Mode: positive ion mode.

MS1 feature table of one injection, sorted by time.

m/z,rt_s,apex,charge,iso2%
165.984,772,2.0e1,-,-
363.316,772,1.2e1,-,-
293.871,772,4.1e0,-,-
130.965,772,1.2e1,-,-
113.015,773,3.0e1,-,-
101.011,773,1.3e1,-,-
295.877,773,4.1e0,-,-
143.029,773,3.4e0,-,-
166.469,773,3.0e0,-,-
109.527,773,3.0e0,-,-
341.343,773,2.0e0,-,-
241.886,774,2.9e1,-,-
429.313,774,2.6e1,-,-
112.081,774,4.1e0,-,-
157.089,774,2.0e0,-,-
395.336,774,2.0e0,-,-
101.071,774,1.5e1,-,-
125.973,774,9.7e0,-,-
380.340,774,5.1e0,-,-
146.977,775,4.1e0,-,-
389.825,775,3.0e0,-,-
100.012,775,1.9e1,-,-
125.966,775,1.3e1,-,-
195.995,775,1.0e1,-,-
142.993,776,1.2e1,-,-
639.154,776,6.1e0,-,-
149.985,776,3.0e0,-,-
385.294,777,1.7e1,-,-
167.992,777,6.1e0,-,-
473.327,777,1.0e1,-,-
288.904,777,4.1e0,-,-
140.465,777,4.1e0,-,-
510.383,777,3.0e0,-,-
565.198,777,3.0e0,-,-
112.518,778,1.8e1,-,-
151.985,778,8.1e0,-,-
110.974,778,6.1e0,-,-
667.168,778,3.0e0,-,-
140.995,778,3.7e1,-,-
158.005,778,7.5e0,-,-
473.250,778,6.1e0,-,-
110.018,779,3.6e1,-,-
154.987,779,1.1e1,-,-
159.968,779,7.1e0,-,-
110.518,780,7.1e0,-,-
103.505,780,2.0e0,-,-
115.965,781,3.7e1,-,-
149.023,782,9.1e0,-,-
101.966,782,6.1e0,-,-
463.370,782,2.0e0,-,-
186.956,783,2.9e1,-,-
112.520,783,2.9e1,-,-
257.918,783,5.1e0,-,-
634.443,783,2.0e0,-,-
130.969,783,1.1e1,-,-
102.118,783,4.1e0,-,-
494.811,783,2.0e0,-,-
286.912,784,7.1e0,-,-
102.023,784,5.1e0,-,-
126.966,784,5.1e0,-,-
263.226,784,5.1e0,-,-
101.013,784,8.1e0,-,-
531.363,784,5.1e0,-,-
391.823,784,3.0e0,-,-
102.094,784,2.0e0,-,-
165.989,785,2.0e1,-,-
112.645,785,4.1e0,-,-
415.273,785,2.0e0,-,-
156.984,785,1.3e1,-,-
452.367,785,3.0e0,-,-
128.950,786,1.5e1,-,-
101.509,786,1.0e1,-,-
114.015,786,1.0e1,-,-
283.909,786,5.1e0,-,-
243.883,786,3.0e1,-,-
142.988,786,1.5e1,-,-
391.823,786,3.0e0,-,-
196.995,786,3.0e0,-,-
112.517,787,3.6e1,-,-
156.990,788,1.5e1,-,-
100.010,788,1.4e1,-,-
101.009,788,9.8e0,-,-
350.340,788,4.1e0,-,-
110.912,788,2.0e0,-,-
142.992,789,2.7e1,-,-
102.130,789,8.6e0,-,-
108.965,789,6.1e0,-,-
169.977,789,8.1e0,-,-
125.967,790,8.1e0,-,-
116.976,790,3.0e0,-,-
160.979,790,1.0e1,-,-
159.975,790,9.1e0,-,-
140.995,792,3.3e1,-,-
186.971,792,3.5e1,-,-
312.255,792,7.1e0,-,-
179.992,792,4.1e0,-,-
243.888,793,2.9e1,-,-
245.876,793,1.5e1,-,-
196.001,793,6.1e0,-,-
102.133,793,6.1e0,-,-
158.002,794,8.1e0,-,-
109.519,794,6.9e0,-,-
113.964,794,3.4e1,-,-
141.983,795,3.5e1,-,-
101.509,795,9.1e0,-,-
338.272,795,1.4e1,-,-
114.016,795,9.8e0,-,-
112.967,796,1.1e1,-,-
137.969,796,1.0e1,-,-
101.008,796,1.2e1,-,-
182.972,797,3.7e1,-,-
100.013,797,2.0e1,-,-
137.964,797,1.3e1,-,-
128.968,797,6.8e0,-,-
484.284,797,6.1e0,-,-
141.958,797,3.6e1,-,-
537.186,797,1.8e1,-,-
109.514,797,6.1e0,-,-
290.611,798,1.6e1,-,-
101.504,798,8.4e0,-,-
491.268,799,1.2e1,-,-
112.883,799,4.1e0,-,-
153.955,800,8.7e0,-,-
101.072,800,1.7e1,-,-
138.979,800,1.3e1,-,-
115.962,801,2.1e1,-,-
140.955,801,1.5e1,-,-
245.885,801,1.1e1,-,-
113.014,801,3.1e1,-,-
483.269,801,2.8e1,-,-
117.959,802,1.7e1,-,-
165.988,802,1.5e1,-,-
542.192,802,9.1e0,-,-
270.098,803,2.2e1,-,-
154.972,803,2.1e1,-,-
101.506,803,1.2e1,-,-
158.963,804,3.2e1,-,-
417.224,804,1.3e1,-,-
482.389,804,6.8e0,-,-
142.988,804,1.4e1,-,-
213.887,804,7.1e0,-,-
185.989,805,8.1e0,-,-
483.264,805,2.8e1,-,-
112.958,805,5.1e0,-,-
165.986,806,2.2e1,-,-
245.880,806,1.7e1,-,-
286.903,806,1.0e1,-,-
284.911,806,1.9e1,-,-
145.957,806,1.9e1,-,-
258.917,806,1.2e1,-,-
149.987,806,7.1e0,-,-
579.182,806,3.0e0,-,-
505.247,807,2.2e1,-,-
290.607,807,2.0e1,-,-
282.913,807,5.7e0,-,-
338.275,808,9.1e0,-,-
158.958,808,2.5e1,-,-
241.885,809,2.6e1,-,-
100.010,810,1.4e1,-,-
101.504,810,6.5e0,-,-
101.011,810,1.1e1,-,-
286.903,811,8.7e0,-,-
115.965,811,2.8e1,-,-
117.961,811,1.2e1,-,-
140.955,812,1.4e1,-,-
144.985,812,1.2e1,-,-
484.252,812,6.1e0,-,-
154.973,813,1.9e1,-,-
114.013,813,9.1e0,-,-
337.273,813,2.5e1,-,-
110.520,814,6.1e0,-,-
161.959,814,4.4e0,-,-
101.069,814,1.9e1,-,-
125.974,814,4.9e0,-,-
241.881,815,2.8e1,-,-
284.910,815,1.9e1,-,-
156.986,815,1.2e1,-,-
282.912,815,7.1e0,-,-
141.988,816,3.3e1,-,-
223.988,816,2.6e1,-,-
126.971,816,4.1e0,-,-
158.964,817,2.8e1,-,-
124.959,818,8.0e0,-,-
291.602,818,8.1e0,-,-
142.959,818,6.5e0,-,-
100.957,819,7.7e0,-,-
483.269,819,2.3e1,-,-
290.615,819,1.6e1,-,-
140.947,819,8.1e0,-,-
539.193,820,2.3e1,-,-
541.184,820,1.4e1,-,-
102.129,820,8.1e0,-,-
100.964,820,6.1e0,-,-
101.508,821,1.3e1,-,-
272.880,821,8.1e0,-,-
260.902,821,7.7e0,-,-
312.265,822,2.5e1,-,-
540.183,822,8.7e0,-,-
417.249,822,1.5e1,-,-
109.522,823,4.1e0,-,-
186.975,823,3.7e1,-,-
114.013,823,9.1e0,-,-
125.967,824,1.0e1,-,-
101.070,824,1.7e1,-,-
482.401,824,8.1e0,-,-
165.989,825,2.2e1,-,-
536.177,825,4.1e0,-,-
243.882,826,3.7e1,-,-
101.007,826,1.4e1,-,-
102.126,826,9.1e0,-,-
291.109,827,3.0e0,-,-
140.993,828,3.6e1,-,-
337.277,828,1.8e1,-,-
113.017,828,2.9e1,-,-
158.962,830,2.6e1,-,-
100.011,830,1.8e1,-,-
658.505,830,1.3e1,-,-
746.544,830,9.1e0,-,-
183.963,830,7.1e0,-,-
438.392,830,7.4e0,-,-
195.992,831,7.0e0,-,-
140.995,831,3.7e1,-,-
101.505,831,1.2e1,-,-
185.992,831,9.1e0,-,-
241.887,832,2.9e1,-,-
115.964,832,2.8e1,-,-
245.881,832,2.3e1,-,-
746.565,832,1.5e1,-,-
443.341,832,8.1e0,-,-
112.970,832,7.1e0,-,-
142.989,833,1.9e1,-,-
154.966,833,1.5e1,-,-
102.134,833,6.6e0,-,-
274.865,833,5.1e0,-,-
795.544,834,1.0e1,-,-
140.956,834,7.7e0,-,-
182.965,834,3.4e1,-,-
102.124,834,9.1e0,-,-
178.985,835,7.1e0,-,-
291.892,835,7.1e0,-,-
286.907,836,1.0e1,-,-
417.245,836,8.1e0,-,-
531.388,836,6.1e0,-,-
117.957,836,1.4e1,-,-
215.887,836,8.1e0,-,-
149.018,837,8.1e0,-,-
378.372,837,4.1e0,-,-
165.991,837,1.8e1,-,-
101.009,837,1.2e1,-,-
282.909,837,8.1e0,-,-
125.972,837,6.1e0,-,-
245.885,838,2.2e1,-,-
101.959,838,6.1e0,-,-
182.193,838,5.1e0,-,-
453.781,838,7.1e0,-,-
293.886,838,6.1e0,-,-
100.011,839,2.1e1,-,-
179.002,839,7.1e0,-,-
114.073,839,6.1e0,-,-
354.939,839,5.1e0,-,-
186.975,840,3.6e1,-,-
145.957,840,2.2e1,-,-
112.081,840,4.1e0,-,-
113.962,840,2.0e1,-,-
128.955,840,6.1e0,-,-
223.990,841,2.9e1,-,-
663.455,841,1.2e1,-,-
751.552,841,7.9e0,-,-
207.016,841,4.1e0,-,-
165.986,842,2.0e1,-,-
142.992,842,2.1e1,-,-
245.880,843,2.2e1,-,-
125.968,843,7.7e0,-,-
141.954,843,2.1e1,-,-
100.959,844,1.0e1,-,-
417.245,844,8.1e0,-,-
438.404,844,8.1e0,-,-
101.068,844,1.9e1,-,-
487.355,844,1.0e1,-,-
274.865,844,8.1e0,-,-
113.517,844,6.1e0,-,-
110.020,845,2.1e1,-,-
161.975,845,7.1e0,-,-
746.574,845,1.1e1,-,-
154.972,845,1.0e1,-,-
639.134,846,1.2e1,-,-
270.597,846,9.1e0,-,-
486.122,846,5.1e0,-,-
165.984,847,1.9e1,-,-
244.886,847,9.1e0,-,-
113.014,847,3.8e1,-,-
540.201,847,1.3e1,-,-
256.915,847,1.1e1,-,-
185.990,847,1.0e1,-,-
494.172,847,8.1e0,-,-
571.470,847,4.1e0,-,-
101.509,848,1.7e1,-,-
483.258,848,1.5e1,-,-
124.958,848,6.1e0,-,-
102.023,848,6.1e0,-,-
102.508,848,4.1e0,-,-
448.254,848,2.7e1,-,-
183.964,848,1.1e1,-,-
337.144,848,8.1e0,-,-
284.911,849,2.6e1,-,-
102.124,849,9.1e0,-,-
537.192,849,8.3e0,-,-
539.180,849,3.3e1,-,-
541.189,849,2.1e1,-,-
270.094,850,3.4e1,-,-
161.979,850,7.1e0,-,-
752.526,850,5.1e0,-,-
570.447,850,1.2e1,-,-
109.021,850,3.0e0,-,-
115.970,851,2.1e1,-,-
337.269,851,1.2e1,-,-
183.966,851,6.1e0,-,-
223.991,852,2.7e1,-,-
536.180,852,1.0e1,3,-
394.364,852,4.1e0,-,-
100.959,852,8.2e0,-,-
480.447,852,6.1e0,-,-
100.010,853,1.8e1,-,-
178.987,853,8.8e0,-,-
265.875,854,4.1e0,-,-
417.243,854,8.0e0,-,-
165.987,855,2.0e1,-,-
290.606,855,1.1e1,-,-
109.974,855,3.0e0,-,-
245.882,856,2.3e1,-,-
241.891,856,2.1e1,-,-
102.133,856,8.1e0,-,-
291.887,856,7.8e0,-,-
153.963,856,6.4e0,-,-
534.488,856,4.1e0,-,-
580.221,856,1.0e1,-,-
615.492,856,6.4e0,-,-
288.907,856,5.1e0,-,-
286.911,857,1.5e1,-,-
223.988,857,3.3e1,-,-
541.191,858,2.9e1,-,-
112.956,858,7.1e0,-,-
292.614,858,3.6e0,-,-
113.510,859,5.1e0,-,-
101.070,860,2.7e1,-,-
149.028,860,1.4e1,-,-
622.625,860,5.1e0,-,-
290.610,861,1.0e1,-,-
466.266,861,3.6e1,-,-
541.199,861,3.6e1,-,-
223.986,861,3.5e1,-,-
548.520,861,8.1e0,-,-
102.125,861,8.1e0,-,-
311.262,862,2.7e1,-,-
492.453,862,7.1e0,-,-
454.435,862,5.1e0,-,-
117.962,862,1.1e1,-,-
578.563,862,6.1e0,-,-
364.331,862,6.0e0,-,-
568.573,862,5.1e0,-,-
528.467,862,3.0e0,-,-
476.426,863,5.1e0,-,-
293.882,863,5.1e0,-,-
110.018,863,2.3e1,-,-
114.015,863,9.1e0,-,-
114.079,863,8.1e0,-,-
577.529,863,3.0e0,-,-
449.260,864,2.3e1,-,-
142.990,864,2.0e1,-,-
660.634,864,4.1e0,-,-
115.967,864,2.9e1,-,-
377.327,864,7.1e0,-,-
112.961,864,5.1e0,-,-
485.291,865,2.7e1,-,-
156.988,865,1.0e1,-,-
685.106,865,6.4e0,-,-
146.978,865,5.1e0,-,-
539.196,865,3.2e1,-,-
467.277,865,3.2e1,-,-
485.281,865,2.8e1,-,-
507.271,865,2.4e1,-,-
590.562,865,8.1e0,-,-
256.913,866,7.1e0,-,-
113.515,866,6.0e0,-,-
246.889,867,8.1e0,-,-
291.900,867,7.1e0,-,-
156.994,867,1.4e1,-,-
478.438,867,9.1e0,-,-
302.979,868,2.4e1,-,-
453.799,868,8.4e0,-,-
355.288,868,6.1e0,-,-
406.283,868,6.1e0,-,-
141.988,868,2.8e1,-,-
145.956,868,2.6e1,-,-
159.968,868,6.1e0,-,-
684.603,868,4.1e0,-,-
141.954,869,2.6e1,-,-
522.506,869,9.1e0,-,-
137.963,869,8.1e0,-,-
182.962,869,3.8e1,-,-
